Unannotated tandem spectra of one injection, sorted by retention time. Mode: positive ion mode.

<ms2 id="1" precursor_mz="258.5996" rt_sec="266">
<m_z>105.0319 215.0201 163.0730 197.0096 178.9991 106.0357 160.9888 164.0775 95.0481 216.0243 77.0384 133.0144 151.0273 198.0109</m_z>
<rel>100 45 40 30 19 11 7 7 5 4 4 2 2 2</rel>
</ms2>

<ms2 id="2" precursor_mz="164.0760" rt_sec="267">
<m_z>105.0330 95.0470 77.0371 106.0365 96.0514</m_z>
<rel>100 28 19 7 2</rel>
</ms2>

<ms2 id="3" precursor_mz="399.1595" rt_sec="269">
<m_z>149.0574 105.0319 215.0191 150.0639 197.0103 145.0466 99.0416 285.0624 133.0991 167.1070 89.0591 125.0947 282.0762 160.9961</m_z>
<rel>100 31 12 7 6 6 6 5 4 3 3 3 3 3</rel>
</ms2>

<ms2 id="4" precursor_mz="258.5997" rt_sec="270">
<m_z>105.0316 215.0194 163.0730 197.0092 178.9987 106.0355 160.9888 95.0472 164.0770 229.0354 216.0238 211.0247 77.0370 233.0293</m_z>
<rel>100 42 28 27 16 9 7 5 4 4 4 3 2 2</rel>
</ms2>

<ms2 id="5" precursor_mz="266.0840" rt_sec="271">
<m_z>105.0321 150.9815 209.0219 168.9924 253.0126 212.9807 148.9870 163.0731 130.9763 191.0138 146.9724 95.0465 151.9839 77.0371</m_z>
<rel>100 76 38 34 21 19 16 16 11 10 9 9 8 7</rel>
</ms2>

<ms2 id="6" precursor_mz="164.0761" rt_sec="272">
<m_z>105.0329 95.0473 77.0371 106.0370</m_z>
<rel>100 28 21 8</rel>
</ms2>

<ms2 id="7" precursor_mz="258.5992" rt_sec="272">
<m_z>105.0316 215.0195 197.0091 163.0730 178.9986 160.9889 106.0351 216.0228 95.0473 164.0764 77.0373 211.0251 133.0156 198.0121</m_z>
<rel>100 59 41 34 21 11 11 6 5 5 4 4 3 3</rel>
</ms2>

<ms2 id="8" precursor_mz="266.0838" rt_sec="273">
<m_z>105.0318 150.9820 168.9934 209.0215 253.0114 130.9769 148.9863 191.0124 212.9810 95.0470 163.0732 106.0331 230.9901 200.9813</m_z>
<rel>100 58 27 23 21 14 13 12 12 10 9 7 7 7</rel>
</ms2>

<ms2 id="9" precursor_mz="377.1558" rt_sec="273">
<m_z>258.0977 215.0197 105.0315 313.0908 197.0088 295.0805 178.9988 209.0662 160.9883 259.0990 191.0566 163.0742 314.0951 267.1080</m_z>
<rel>100 40 34 28 24 18 13 8 6 5 5 4 4 3</rel>
</ms2>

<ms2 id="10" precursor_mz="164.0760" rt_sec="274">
<m_z>105.0330 95.0474 77.0369 106.0356</m_z>
<rel>100 29 21 6</rel>
</ms2>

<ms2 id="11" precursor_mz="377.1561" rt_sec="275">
<m_z>258.0979 215.0195 197.0090 295.0805 105.0315 313.0917 178.9984 197.0801 209.0645 160.9888 191.0575 216.0240 277.0723 149.0562</m_z>
<rel>100 78 44 39 30 23 23 20 15 12 11 9 8 7</rel>
</ms2>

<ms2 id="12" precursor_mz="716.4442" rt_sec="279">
<m_z>158.1145 385.1597 367.1518 285.0736 267.0643 245.0430 349.1444 159.1177 116.1043 263.0532 522.3322 558.3552 387.1984 83.0485</m_z>
<rel>100 43 37 37 28 25 13 11 10 9 9 9 9 9</rel>
</ms2>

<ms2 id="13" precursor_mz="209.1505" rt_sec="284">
<m_z>105.0318 149.0576 95.0470 77.0362 105.0683 106.0345 151.1068</m_z>
<rel>100 49 17 6 3 2 2</rel>
</ms2>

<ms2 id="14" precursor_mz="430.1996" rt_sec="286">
<m_z>149.0570 235.1292 105.0317 150.0611 175.1094 89.0580 193.0841 133.0987 159.0653 113.0575 247.1130 236.1305 215.0174 115.0377</m_z>
<rel>100 14 12 10 8 5 5 5 5 4 3 3 3 2</rel>
</ms2>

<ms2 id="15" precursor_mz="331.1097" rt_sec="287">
<m_z>149.0574 105.0317 150.0600 331.1105 215.0206 106.0349</m_z>
<rel>100 32 11 9 3 3</rel>
</ms2>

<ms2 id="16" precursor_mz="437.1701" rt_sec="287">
<m_z>435.1548 235.1288 377.1506 175.1096 317.1319 437.1682 435.2610 215.0194 105.0319 435.2294 236.1305 133.0996 246.1404 131.0828</m_z>
<rel>100 34 18 16 9 9 7 6 5 5 5 4 3 3</rel>
</ms2>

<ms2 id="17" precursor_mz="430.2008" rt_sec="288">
<m_z>227.1237 245.1354 189.1084 125.0934 171.1002 149.0574 235.1297 97.0982 175.1097 105.0321 397.2162 135.0796 233.1151 83.0825</m_z>
<rel>100 96 68 50 34 30 28 26 18 15 15 12 12 11</rel>
</ms2>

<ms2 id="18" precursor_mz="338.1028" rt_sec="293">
<m_z>215.0184 338.1022 105.0302 197.0100 151.1083 149.0574 163.0263 95.0840 336.2113 285.0617 212.9817 179.0005 253.0128 160.9846</m_z>
<rel>100 94 85 62 54 50 49 44 44 42 39 38 36 33</rel>
</ms2>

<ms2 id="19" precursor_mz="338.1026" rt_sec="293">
<m_z>338.1027 197.0099 215.0209 105.0313 178.9980 336.2179 285.0600 150.9818 109.0632 153.0874 209.0228 227.0543 137.0928</m_z>
<rel>100 68 57 53 30 29 26 21 20 20 19 19 18</rel>
</ms2>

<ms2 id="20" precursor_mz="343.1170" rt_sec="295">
<m_z>156.0782 105.0316 163.0723 343.1166 157.0849 204.0408 123.0761 154.0627 277.1410 155.0681 188.0671 141.0544 124.0844 129.0674</m_z>
<rel>100 38 35 35 34 23 16 14 12 12 10 7 7 6</rel>
</ms2>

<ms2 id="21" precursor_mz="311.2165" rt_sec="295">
<m_z>149.0569 105.0310 293.2081 95.0481 107.0825 139.1105 109.0993 215.0210 93.0689 149.0969 163.1069 119.0846 275.1988 133.0994</m_z>
<rel>100 71 14 9 9 8 8 8 8 7 7 7 7 6</rel>
</ms2>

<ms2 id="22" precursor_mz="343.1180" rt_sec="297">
<m_z>105.0315 163.0732 156.0776 343.1201 157.0843 204.0403 164.0762 154.0630 106.0338 277.1411 141.0573 123.0782 188.0673 155.0714</m_z>
<rel>100 90 45 16 13 7 7 6 6 5 5 4 4 4</rel>
</ms2>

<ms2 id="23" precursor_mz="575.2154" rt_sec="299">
<m_z>337.0991 261.1057 338.1026 365.1304 262.1080 285.0969 366.1335 367.1056 233.0755 247.0812 339.1046</m_z>
<rel>100 56 21 20 8 5 4 3 3 3 2</rel>
</ms2>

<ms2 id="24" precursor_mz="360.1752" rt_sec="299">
<m_z>163.0722 105.0313 164.0780 179.0667 149.0560 215.0188 135.0412 95.0473 197.0105 106.0353 109.0979 285.0616</m_z>
<rel>100 78 11 7 6 5 5 4 3 3 3 3</rel>
</ms2>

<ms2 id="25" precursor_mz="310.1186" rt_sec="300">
<m_z>166.9536 116.0144 118.0296 100.0196 71.0110 184.9633 167.9561 168.9480 86.9871</m_z>
<rel>100 27 22 12 10 8 4 4 2</rel>
</ms2>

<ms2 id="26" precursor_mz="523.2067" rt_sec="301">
<m_z>523.2075 463.1857 403.1670 521.3277 201.1253 464.1881 215.0182 295.0793 313.0892 283.1248 343.1457 520.3203 143.0840 331.0586</m_z>
<rel>100 77 35 30 25 18 17 16 15 15 14 13 12 12</rel>
</ms2>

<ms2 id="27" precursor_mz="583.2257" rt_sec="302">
<m_z>583.2264 523.2056 463.1870 201.1239 143.0832 403.1660 524.2088 464.1867 343.1459 283.1260 267.1523 404.1694 159.1136 183.1131</m_z>
<rel>100 80 43 37 27 26 22 16 15 13 9 7 7 6</rel>
</ms2>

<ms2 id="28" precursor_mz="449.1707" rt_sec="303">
<m_z>449.1697 333.0887 334.0916 233.0727 149.0575 447.2658 163.0736 197.0092 105.0332 447.2320 247.0817 285.0586 215.0189 133.0602</m_z>
<rel>100 32 6 3 2 2 2 2 2 2 2 2 1 1</rel>
</ms2>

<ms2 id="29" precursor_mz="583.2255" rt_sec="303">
<m_z>583.2253 523.2057 463.1851 201.1239 143.0826 403.1645 524.2128 343.1463 267.1526 464.1884 283.1273 202.1278 159.1140 525.2077</m_z>
<rel>100 84 54 40 25 21 16 15 12 12 10 7 7 7</rel>
</ms2>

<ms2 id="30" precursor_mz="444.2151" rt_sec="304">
<m_z>149.0575 233.0742 105.0309 163.0723 133.0620 159.0623 145.0467 333.0899 261.1065 247.1149 235.0811 163.1090 217.1377 147.0443</m_z>
<rel>100 51 26 24 22 13 11 7 7 7 6 5 5 5</rel>
</ms2>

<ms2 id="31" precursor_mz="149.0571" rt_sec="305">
<m_z>105.0332 95.0472 77.0375 149.0576 106.0359</m_z>
<rel>100 28 27 16 10</rel>
</ms2>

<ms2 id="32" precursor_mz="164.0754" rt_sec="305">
<m_z>105.0323 77.0365 95.0467 106.0354 78.0413 105.0055</m_z>
<rel>100 22 17 5 3 3</rel>
</ms2>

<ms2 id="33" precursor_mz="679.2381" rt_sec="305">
<m_z>365.1299 337.0996 366.1319 338.1037 367.1401 385.1825 367.1718 387.2015</m_z>
<rel>100 44 19 9 5 4 3 2</rel>
</ms2>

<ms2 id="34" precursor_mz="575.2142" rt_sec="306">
<m_z>337.0987 261.1057 365.1309 338.1017 262.1086 201.1260 366.1306 259.0864 143.0831</m_z>
<rel>100 58 22 20 9 5 4 3 3</rel>
</ms2>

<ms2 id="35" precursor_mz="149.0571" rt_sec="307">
<m_z>105.0331 95.0472 77.0361 149.0567 106.0334 96.0505 78.0405</m_z>
<rel>100 41 19 19 13 3 3</rel>
</ms2>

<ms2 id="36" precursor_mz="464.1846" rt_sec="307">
<m_z>149.0569 149.0204 105.0313 150.0602 193.0820 150.0244 233.0746 243.0561</m_z>
<rel>100 27 13 11 6 3 3 2</rel>
</ms2>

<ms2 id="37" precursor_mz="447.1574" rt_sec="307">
<m_z>149.0571 149.0209 105.0315 150.0598 193.0824 106.0340 150.0263 163.0724 229.0650 327.1349 89.0581</m_z>
<rel>100 26 19 11 4 3 3 2 2 2 2</rel>
</ms2>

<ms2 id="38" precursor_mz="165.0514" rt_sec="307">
<m_z>121.0266 105.0335 95.0457 165.0517 122.0300 77.0383 111.0432 84.9582 65.0395 106.0358</m_z>
<rel>100 29 15 12 11 9 5 5 3 2</rel>
</ms2>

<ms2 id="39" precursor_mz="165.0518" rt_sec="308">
<m_z>121.0272 105.0338 122.0294 95.0459 165.0514 111.0427 77.0364 100.9882 65.0392 84.9573 106.0370 102.9698</m_z>
<rel>100 49 14 14 11 10 9 6 5 5 4 3</rel>
</ms2>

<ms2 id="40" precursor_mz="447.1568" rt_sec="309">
<m_z>149.0562 149.0216 229.0640 105.0309 163.0732 327.1353 150.0591 285.0581 215.0175 267.0507 445.2398 247.1150 121.0251 197.0076</m_z>
<rel>100 31 27 25 24 23 13 9 5 5 5 5 5 5</rel>
</ms2>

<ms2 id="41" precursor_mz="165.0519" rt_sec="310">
<m_z>105.0338 95.0475 121.0275 77.0359 84.9572 106.0334 96.0494 163.0258 102.9683 122.0308 111.0434 65.0384</m_z>
<rel>100 57 38 25 18 9 7 7 6 6 6 5</rel>
</ms2>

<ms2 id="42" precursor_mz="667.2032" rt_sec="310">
<m_z>353.0937 337.0992 354.0993 338.1008 355.1043 351.1786 353.2214 622.0160 247.0817 163.0710 351.2121 369.1898 349.1865</m_z>
<rel>100 59 15 13 5 4 3 3 2 2 2 2 2</rel>
</ms2>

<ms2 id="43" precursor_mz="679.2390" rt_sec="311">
<m_z>365.1296 337.0994 366.1324 338.1003 367.1158 391.0818 387.1957 339.1068</m_z>
<rel>100 55 21 8 3 3 2 2</rel>
</ms2>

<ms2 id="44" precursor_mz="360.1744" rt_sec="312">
<m_z>105.0313 163.0721 164.0764 197.0065 215.0168 106.0347 81.0678 149.0555 179.1072 285.0594 209.0538 95.0467 191.0577 267.0505</m_z>
<rel>100 87 13 6 6 5 4 4 4 4 4 3 3 3</rel>
</ms2>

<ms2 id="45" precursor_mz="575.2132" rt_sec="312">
<m_z>337.0988 261.1047 365.1299 338.1011 262.1086 366.1340 201.1252 233.0734</m_z>
<rel>100 62 24 22 7 4 3 2</rel>
</ms2>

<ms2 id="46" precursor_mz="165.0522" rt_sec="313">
<m_z>105.0343 121.0277 95.0462 77.0373 106.0456 84.9583 165.0547 111.0404 123.0421 65.0356 122.0299 114.0367 138.0187</m_z>
<rel>100 91 44 22 19 18 15 13 8 8 8 7 5</rel>
</ms2>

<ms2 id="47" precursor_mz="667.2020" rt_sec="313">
<m_z>337.0988 353.0931 338.1024 335.2138 354.0968 609.2412 336.2157 339.1017 549.2169 355.0990</m_z>
<rel>100 93 18 16 14 4 3 3 2 2</rel>
</ms2>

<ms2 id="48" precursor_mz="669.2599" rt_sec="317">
<m_z>669.2603 609.2404 549.2208 610.2433 227.1385 489.1998 169.0983 429.1796 550.2231 337.0996 353.0914 287.1577 369.1607 490.2048</m_z>
<rel>100 56 28 19 18 14 9 9 8 7 6 6 5 5</rel>
</ms2>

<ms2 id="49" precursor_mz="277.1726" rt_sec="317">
<m_z>277.1727 275.2727 135.1192 131.0814 197.0090 119.0833 105.0306 125.0896 91.0544</m_z>
<rel>100 13 5 4 4 4 3 3 3</rel>
</ms2>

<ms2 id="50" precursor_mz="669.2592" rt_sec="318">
<m_z>669.2582 609.2391 549.2200 227.1388 610.2444 489.1995 169.0988 429.1818 550.2227 287.1574 369.1630 337.0952 490.2076 353.0905</m_z>
<rel>100 56 33 26 20 15 13 12 9 7 6 5 5 5</rel>
</ms2>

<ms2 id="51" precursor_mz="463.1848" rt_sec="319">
<m_z>463.1848 347.1066 233.0724 149.0568 105.0310 348.1100 215.0154 461.2727 461.2415 267.0472 461.2007 233.0209 139.1080</m_z>
<rel>100 13 4 3 3 3 2 2 2 1 1 1 1</rel>
</ms2>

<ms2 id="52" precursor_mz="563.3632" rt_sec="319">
<m_z>563.3648 561.3320 149.0545 337.0988 313.0908 251.1185 125.0934 261.0956 323.1794 371.2007 447.2578 325.1909 505.3039 321.1940</m_z>
<rel>100 12 5 4 4 3 3 3 3 3 3 3 2 2</rel>
</ms2>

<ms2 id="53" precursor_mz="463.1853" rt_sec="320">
<m_z>463.1852 347.1034 233.0758 348.1073 149.0570 461.2769 461.2074 341.1551 150.0605 285.0552 269.1239 267.0471 215.0208 277.1246</m_z>
<rel>100 23 6 4 4 2 2 2 1 1 1 1 1 1</rel>
</ms2>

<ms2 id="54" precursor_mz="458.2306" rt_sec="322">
<m_z>149.0564 163.0733 105.0308 150.0582 151.0682 347.1045 193.0811 233.0717 173.0785 285.0565 159.0612 261.1052 125.0943 313.0894</m_z>
<rel>100 34 29 8 8 7 7 6 6 5 5 5 5 5</rel>
</ms2>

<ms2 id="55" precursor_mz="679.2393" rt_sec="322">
<m_z>365.1291 337.0987 366.1322 338.1028 367.1323 391.0811</m_z>
<rel>100 55 24 10 4 4</rel>
</ms2>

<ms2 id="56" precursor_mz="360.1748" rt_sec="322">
<m_z>163.0717 105.0310 164.0759 149.0558 285.0489 95.0497 179.0001 106.0361</m_z>
<rel>100 77 8 5 4 4 3 3</rel>
</ms2>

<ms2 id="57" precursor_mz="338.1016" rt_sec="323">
<m_z>338.1023 105.0321 215.0174 336.2176 197.0047 179.0029 133.0966 151.1093 105.0644 219.0475 245.0621 269.1272</m_z>
<rel>100 50 33 23 22 19 17 17 16 13 13 13</rel>
</ms2>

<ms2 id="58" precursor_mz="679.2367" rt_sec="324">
<m_z>365.1292 337.0978 366.1306 335.2133 338.1029 367.1388 269.1285 339.1041 367.1060 435.2225 383.1650 431.2357</m_z>
<rel>100 54 22 13 9 3 3 2 2 2 2 2</rel>
</ms2>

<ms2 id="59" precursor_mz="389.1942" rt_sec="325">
<m_z>140.0019 163.0046 153.9996 219.0504 321.1165 265.0549 237.0599 182.0309 306.9904 208.9949 149.0075 210.0619 363.0543 201.0401</m_z>
<rel>100 73 72 65 60 57 57 53 37 36 36 30 25 23</rel>
</ms2>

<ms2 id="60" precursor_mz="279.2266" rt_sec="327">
<m_z>277.1710 215.0204 107.0820 105.0315 121.0986 135.1162 81.0641 93.0682 95.0842 79.0517 119.0808 109.0983 125.0547 149.0539</m_z>
<rel>100 11 11 10 10 8 8 7 7 6 6 6 6 5</rel>
</ms2>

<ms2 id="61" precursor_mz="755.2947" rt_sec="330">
<m_z>755.2948 695.2744 696.2795 635.2565 253.1548 575.2368 313.1740 636.2595 515.2161 697.2847 455.1913 195.1118 576.2428 314.1780</m_z>
<rel>100 38 18 17 10 8 7 6 6 3 3 3 3 2</rel>
</ms2>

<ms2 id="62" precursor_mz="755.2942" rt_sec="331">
<m_z>755.2946 695.2744 635.2546 696.2762 253.1544 575.2343 313.1701 515.2117 636.2572 195.1122 697.2754 455.1933 576.2343 395.1760</m_z>
<rel>100 47 21 16 15 12 8 7 7 5 5 4 4 3</rel>
</ms2>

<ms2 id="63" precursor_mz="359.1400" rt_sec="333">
<m_z>163.0718 105.0310 359.1403 149.0560 164.0728 197.0128 106.0329 109.0963</m_z>
<rel>100 81 22 9 8 8 6 5</rel>
</ms2>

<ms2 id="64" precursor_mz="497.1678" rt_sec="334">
<m_z>497.1681 261.1042 277.0614 285.0571 129.0495 267.0458 215.0207 105.0304 303.0261 233.0766 262.1064 495.2374 149.0566 133.0846</m_z>
<rel>100 43 17 8 7 7 7 6 5 5 4 4 4 3</rel>
</ms2>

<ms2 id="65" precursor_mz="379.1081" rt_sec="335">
<m_z>379.1075 149.0576 105.0314 197.0087 215.0182 285.0583 215.1249 150.0604</m_z>
<rel>100 12 6 6 6 5 3 3</rel>
</ms2>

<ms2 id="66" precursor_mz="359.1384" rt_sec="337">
<m_z>163.0720 105.0308 147.0387 149.0588 164.0746 179.0626 215.0200 197.0078 91.0534 359.1383 295.0819 106.0340 357.2061</m_z>
<rel>100 76 16 13 8 6 6 5 5 5 4 4 4</rel>
</ms2>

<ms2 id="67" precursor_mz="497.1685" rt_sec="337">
<m_z>497.1676 261.1040 233.0735 381.0868 285.0560 215.0174 234.0779 197.0061 149.0553 267.0482 262.1066 382.0916 247.0842 305.0956</m_z>
<rel>100 20 13 10 4 4 3 2 2 2 2 2 2 2</rel>
</ms2>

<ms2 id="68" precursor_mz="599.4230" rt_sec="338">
<m_z>365.1289 407.0490 261.1057 409.0482 371.2012 149.0566 215.0190 285.0601 337.0934 371.0723 366.1342 267.0506 369.1826 175.1304</m_z>
<rel>100 66 33 18 17 15 13 12 11 10 9 8 8 8</rel>
</ms2>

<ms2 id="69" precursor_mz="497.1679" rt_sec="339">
<m_z>497.1680 381.0870 233.0745 382.0875 261.1032 234.0772 305.0945 149.0565 285.0574 383.0952 381.0310 375.1363 215.0176 267.0481</m_z>
<rel>100 26 25 5 5 3 2 1 1 1 1 1 1 1</rel>
</ms2>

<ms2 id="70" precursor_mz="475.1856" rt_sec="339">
<m_z>149.0564 105.0316 150.0586 163.0722 473.3011 257.0925 149.0241 233.0729 261.1032 361.1167 473.2327 117.0861 262.1024 373.2275</m_z>
<rel>100 15 9 6 5 5 4 4 3 3 3 2 2 2</rel>
</ms2>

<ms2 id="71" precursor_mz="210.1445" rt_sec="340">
<m_z>105.0310 149.0570 95.0471 106.0335 150.0608 84.9585</m_z>
<rel>100 61 12 11 5 3</rel>
</ms2>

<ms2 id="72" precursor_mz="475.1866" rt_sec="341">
<m_z>149.0564 105.0307 163.0720 149.0195 150.0593 161.0333 355.1593 257.0934 361.1174 415.1743 164.0767 215.0162 193.0812 295.1335</m_z>
<rel>100 38 23 11 10 8 8 6 6 4 3 3 3 3</rel>
</ms2>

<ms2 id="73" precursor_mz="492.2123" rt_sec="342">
<m_z>149.0570 163.0720 105.0310 277.0630 381.0874 149.0204 233.0730 129.0496 150.0600 215.0187 285.0577 164.0737 267.0458 489.3022</m_z>
<rel>100 63 39 30 30 28 25 12 12 10 8 6 6 5</rel>
</ms2>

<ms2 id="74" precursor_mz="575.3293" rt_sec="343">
<m_z>337.0974 261.1049 227.1227 189.1081 125.0933 365.1288 387.2310 171.0988 338.0996 369.2201 245.1329 415.2238 97.0985 557.3217</m_z>
<rel>100 66 45 41 34 31 30 27 26 21 19 13 12 9</rel>
</ms2>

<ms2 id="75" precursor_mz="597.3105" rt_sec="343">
<m_z>597.3113 407.0475 409.2113 595.3310 437.2040 149.0562 285.0581 337.1006 409.0542 125.0952 410.2154 211.0872 389.0350 263.0739</m_z>
<rel>100 45 28 21 17 14 8 7 7 7 6 6 6 5</rel>
</ms2>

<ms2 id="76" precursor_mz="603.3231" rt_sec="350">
<m_z>365.1277 227.1234 397.2133 415.2236 189.1085 261.1045 125.0929 366.1322 171.0972 567.3066 153.0884 228.1277 585.3117 586.3154</m_z>
<rel>100 80 46 43 41 41 31 25 20 19 15 13 12 10</rel>
</ms2>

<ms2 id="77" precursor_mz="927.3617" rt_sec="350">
<m_z>927.3628 867.3433 868.3466 807.3240 365.2033 747.2991 869.3533 808.3227 425.2236 366.2049 687.2853 809.3275 305.1822 426.2231</m_z>
<rel>100 22 11 7 4 3 3 3 3 2 2 2 1 1</rel>
</ms2>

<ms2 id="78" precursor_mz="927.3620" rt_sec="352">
<m_z>927.3619 867.3447 868.3459 807.3268 365.2029 869.3463 425.2218 808.3225 747.3016 687.2839 426.2269 305.1829 748.3055 366.2091</m_z>
<rel>100 21 10 7 4 4 3 3 3 2 2 1 1 1</rel>
</ms2>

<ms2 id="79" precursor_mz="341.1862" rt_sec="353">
<m_z>105.0312 163.0719 341.1876 269.1315 285.1221 164.0739 178.9986 106.0354 149.0561 197.0070</m_z>
<rel>100 89 36 7 7 7 5 4 3 3</rel>
</ms2>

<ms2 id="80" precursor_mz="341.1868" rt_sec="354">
<m_z>105.0308 163.0717 341.1857 285.1234 149.0580 164.0737 269.1284 215.0163 106.0336 197.0092 247.0813 95.0840 131.0847 95.0458</m_z>
<rel>100 97 50 9 5 4 4 3 3 2 2 2 2 2</rel>
</ms2>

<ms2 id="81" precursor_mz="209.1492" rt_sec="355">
<m_z>105.0314 149.0563 209.1508 95.0470 194.1254 77.0376 179.1034 105.0722 106.0365 121.1010 197.0061 150.0597</m_z>
<rel>100 53 19 14 12 9 7 4 4 4 4 3</rel>
</ms2>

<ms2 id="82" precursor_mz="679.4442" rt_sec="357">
<m_z>365.1284 679.4465 337.0980 366.1330 338.1017 363.1162 367.1425 677.4319</m_z>
<rel>100 77 43 19 8 5 3 3</rel>
</ms2>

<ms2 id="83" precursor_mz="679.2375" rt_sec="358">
<m_z>365.1292 337.0989 366.1321 283.0208 149.0574 338.1006 635.1837 387.0454 555.2303 369.0365 367.1436 636.1860 343.0193 238.9968</m_z>
<rel>100 43 20 15 13 9 9 5 5 4 3 3 3 3</rel>
</ms2>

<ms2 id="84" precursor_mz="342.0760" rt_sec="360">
<m_z>105.0313 149.0568 238.9953 283.0208 150.9810 212.9804 195.0058 168.9918 106.0345 163.0724 230.9911 150.0600 265.0089 95.0468</m_z>
<rel>100 70 23 22 21 19 13 10 8 7 7 6 6 5</rel>
</ms2>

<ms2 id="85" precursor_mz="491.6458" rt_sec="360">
<m_z>334.0901 149.0568 105.0312 475.0972 371.0732 335.0932 215.0184 389.0830 285.0594 476.0996 197.0083 267.0493 150.0600 178.9982</m_z>
<rel>100 65 41 30 13 13 11 10 9 9 7 7 6 4</rel>
</ms2>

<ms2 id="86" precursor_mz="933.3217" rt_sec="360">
<m_z>619.2125 620.2155 637.2222 621.2142 469.0378 638.2252 622.2151</m_z>
<rel>100 35 11 11 8 4 2</rel>
</ms2>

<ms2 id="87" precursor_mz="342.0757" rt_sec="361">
<m_z>105.0311 149.0565 283.0203 238.9947 150.9808 212.9802 195.0061 168.9919 106.0346 230.9903 95.0468 150.0599 163.0715 265.0081</m_z>
<rel>100 72 23 22 21 21 12 10 8 7 6 6 6 5</rel>
</ms2>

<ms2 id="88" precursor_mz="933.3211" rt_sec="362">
<m_z>619.2117 620.2148 637.2220 621.2130 469.0374 638.2256 622.2137</m_z>
<rel>100 36 11 10 8 4 2</rel>
</ms2>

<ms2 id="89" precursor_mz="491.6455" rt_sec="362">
<m_z>334.0898 149.0565 105.0310 475.0963 371.0726 335.0926 215.0184 389.0825 285.0587 476.0995 197.0083 267.0483 150.0602 178.9980</m_z>
<rel>100 68 43 31 14 12 11 10 9 8 8 7 7 4</rel>
</ms2>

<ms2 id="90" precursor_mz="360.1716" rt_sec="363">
<m_z>149.0563 105.0308 150.0598 106.0337</m_z>
<rel>100 32 11 3</rel>
</ms2>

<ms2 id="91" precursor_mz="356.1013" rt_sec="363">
<m_z>149.0563 105.0309 215.0178 197.0083 311.0738 285.0584 178.9990 150.0599 106.0346 267.0475</m_z>
<rel>100 47 11 7 6 5 4 3 3 2</rel>
</ms2>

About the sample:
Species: Homo sapiens
Acquired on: maXis
Preparation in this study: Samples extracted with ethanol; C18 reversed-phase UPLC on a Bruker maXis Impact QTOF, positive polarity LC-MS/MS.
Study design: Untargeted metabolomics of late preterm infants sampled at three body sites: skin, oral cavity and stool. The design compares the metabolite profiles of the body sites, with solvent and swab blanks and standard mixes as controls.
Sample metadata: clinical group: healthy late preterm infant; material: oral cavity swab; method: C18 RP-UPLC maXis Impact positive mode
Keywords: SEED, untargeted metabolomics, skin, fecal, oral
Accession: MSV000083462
